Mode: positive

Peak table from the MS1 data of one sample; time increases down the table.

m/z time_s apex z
867.778 56 5.3e1 -
115.039 56 4.3e1 -
360.149 56 3.8e1 -
204.086 56 3.3e1 -
336.066 57 6.0e1 -
885.243 57 5.6e1 -
189.041 57 3.2e1 -
1126.319 57 2.1e1 -
101.021 57 1.6e1 -
883.249 57 6.1e1 2
558.088 57 6.1e1 -
783.214 57 5.7e1 -
217.126 57 5.4e1 -
900.213 57 5.2e1 -
462.185 57 3.7e1 -
1742.056 57 3.7e1 -
219.099 57 2.9e1 -
175.112 57 2.7e1 -
1039.329 57 2.5e1 -
1400.435 57 1.8e1 -
261.040 58 5.7e1 -
279.053 58 5.6e1 -
697.224 58 4.2e1 -
146.092 58 3.5e1 -
1081.285 58 3.2e1 -
477.160 58 2.2e1 -
106.050 58 2.2e1 -
525.662 58 4.5e1 -
448.169 58 3.2e1 -
475.180 58 2.6e1 -
1107.298 58 1.8e1 -
248.049 59 3.9e1 -
397.044 59 3.5e1 -
1123.256 59 2.6e1 -
471.105 59 2.2e1 -
105.109 59 1.2e1 -
517.011 59 4.7e1 -
859.121 59 4.3e1 -
827.170 59 3.2e1 -
760.129 59 2.2e1 -
